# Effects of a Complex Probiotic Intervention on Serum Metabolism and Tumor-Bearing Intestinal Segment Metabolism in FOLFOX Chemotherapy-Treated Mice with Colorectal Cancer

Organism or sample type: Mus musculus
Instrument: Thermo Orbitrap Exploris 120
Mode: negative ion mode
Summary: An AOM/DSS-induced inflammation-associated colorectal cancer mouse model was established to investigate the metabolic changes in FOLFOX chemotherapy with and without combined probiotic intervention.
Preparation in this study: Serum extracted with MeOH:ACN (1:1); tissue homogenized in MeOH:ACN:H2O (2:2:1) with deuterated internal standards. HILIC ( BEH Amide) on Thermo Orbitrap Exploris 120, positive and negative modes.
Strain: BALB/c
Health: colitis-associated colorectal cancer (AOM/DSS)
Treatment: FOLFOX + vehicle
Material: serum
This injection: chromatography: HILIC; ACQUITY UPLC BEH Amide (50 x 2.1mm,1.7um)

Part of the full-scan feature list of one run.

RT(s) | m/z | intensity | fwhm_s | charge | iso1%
52 | 208.028 | 4.8e5 | 10 | - | -
52 | 319.121 | 4.5e5 | 4 | - | -
52 | 299.185 | 4.0e5 | 3 | - | -
52 | 267.071 | 1.1e5 | 9 | - | -
53 | 99.008 | 1.6e6 | 18 | - | -
53 | 192.022 | 2.7e5 | 13 | - | -
53 | 535.302 | 1.1e5 | 3 | - | -
53 | 145.086 | 1.1e5 | 5 | - | -
53 | 961.624 | 1.0e5 | 13 | - | -
53 | 118.058 | 1.1e6 | 3 | - | -
53 | 173.118 | 6.9e5 | 6 | - | -
53 | 257.077 | 2.3e5 | 3 | - | -
53 | 130.022 | 2.2e5 | 21 | - | -
53 | 364.092 | 1.4e5 | 10 | - | -
53 | 82.954 | 1.0e5 | 9 | - | -
54 | 543.022 | 5.1e5 | 6 | - | -
54 | 323.002 | 4.8e5 | 7 | - | -
54 | 337.039 | 2.1e5 | 5 | - | -
54 | 254.989 | 1.6e5 | 10 | - | -
54 | 233.154 | 1.5e5 | 25 | - | -
54 | 95.025 | 1.2e5 | 18 | - | -
54 | 294.929 | 1.0e5 | 9 | - | -
54 | 290.943 | 8.4e4 | 3 | - | -
55 | 237.060 | 1.7e6 | 6 | 1 | 9
55 | 210.043 | 1.1e6 | 11 | - | -
55 | 1030.620 | 6.0e5 | 7 | 1 | 83
55 | 391.284 | 4.9e5 | 5 | - | -
55 | 527.048 | 4.6e5 | 5 | - | -
55 | 980.603 | 3.6e5 | 7 | 1 | 54
55 | 186.987 | 3.3e5 | 10 | - | -
55 | 127.014 | 3.3e5 | 5 | - | -
55 | 631.055 | 3.0e5 | 3 | - | -
55 | 1174.609 | 2.5e5 | 5 | 1 | 77
55 | 499.053 | 2.5e5 | 7 | - | -
55 | 1007.689 | 1.9e5 | 7 | - | -
55 | 645.017 | 1.8e5 | 5 | - | -
55 | 348.061 | 1.7e5 | 3 | - | -
55 | 558.996 | 1.6e5 | 5 | - | -
55 | 974.016 | 1.5e5 | 5 | - | -
55 | 166.013 | 1.3e5 | 3 | - | -
55 | 521.032 | 1.3e5 | 3 | - | -
55 | 968.605 | 1.2e5 | 3 | - | -
55 | 248.972 | 1.0e5 | 16 | - | -
55 | 1067.600 | 1.0e5 | 4 | - | -
55 | 307.083 | 1.6e6 | 5 | 1 | 12
55 | 669.018 | 1.5e6 | 5 | 1 | 23
55 | 518.002 | 1.4e6 | 7 | - | -
55 | 1002.589 | 1.2e6 | 7 | 1 | 59
55 | 873.065 | 8.6e5 | 5 | 1 | 29
55 | 1006.620 | 8.0e5 | 7 | 1 | 69
55 | 901.541 | 7.6e5 | 26 | 1 | 48
55 | 483.271 | 7.3e5 | 18 | 1 | 23
55 | 978.589 | 6.9e5 | 7 | 1 | 50
55 | 349.057 | 6.3e5 | 5 | - | -
55 | 889.038 | 6.2e5 | 5 | - | -
55 | 139.001 | 5.9e5 | 7 | - | -
55 | 306.087 | 5.5e5 | 3 | - | -
55 | 121.999 | 4.8e5 | 7 | - | -
55 | 857.091 | 3.9e5 | 4 | - | -
55 | 285.963 | 3.7e5 | 5 | - | -
55 | 930.589 | 3.4e5 | 5 | - | -
55 | 296.956 | 2.7e5 | 5 | - | -
55 | 753.996 | 2.5e5 | 6 | - | -
55 | 355.019 | 2.4e5 | 7 | - | -
55 | 324.064 | 2.4e5 | 9 | - | -
55 | 437.072 | 2.2e5 | 16 | - | -
55 | 411.039 | 2.0e5 | 7 | - | -
55 | 515.027 | 2.0e5 | 6 | - | -
55 | 389.057 | 1.9e5 | 7 | - | -
55 | 905.012 | 1.8e5 | 3 | - | -
55 | 649.365 | 1.6e5 | 5 | - | -
55 | 72.561 | 1.6e5 | 3 | - | -
55 | 1190.584 | 1.6e5 | 4 | - | -
55 | 287.961 | 1.4e5 | 6 | - | -
55 | 493.037 | 1.4e5 | 5 | - | -
55 | 456.990 | 1.4e5 | 5 | - | -
55 | 70.786 | 1.3e5 | 3 | - | -
55 | 410.055 | 1.1e5 | 9 | - | -
55 | 861.544 | 1.1e5 | 14 | - | -
55 | 253.018 | 9.2e4 | 6 | - | -
56 | 282.008 | 1.9e6 | 9 | - | -
56 | 502.028 | 8.2e5 | 7 | 1 | 18
56 | 533.976 | 6.5e5 | 7 | - | -
56 | 1009.704 | 3.8e5 | 7 | 1 | 59
56 | 117.050 | 3.2e5 | 3 | - | -
56 | 354.118 | 3.1e5 | 12 | - | -
56 | 335.077 | 3.0e5 | 6 | - | -
56 | 899.594 | 2.7e5 | 7 | - | -
56 | 738.022 | 2.7e5 | 6 | - | -
56 | 275.093 | 2.6e5 | 13 | - | -
56 | 899.527 | 2.3e5 | 7 | 1 | 49
56 | 377.196 | 2.3e5 | 15 | - | -
56 | 281.088 | 2.1e5 | 7 | - | -
56 | 167.020 | 1.7e5 | 4 | - | -
56 | 128.046 | 1.7e5 | 8 | - | -
56 | 520.001 | 1.6e5 | 5 | - | -
56 | 561.254 | 1.6e5 | 7 | - | -
56 | 597.302 | 1.2e5 | 17 | - | -
56 | 226.985 | 1.2e5 | 26 | - | -
56 | 578.376 | 1.2e5 | 9 | - | -
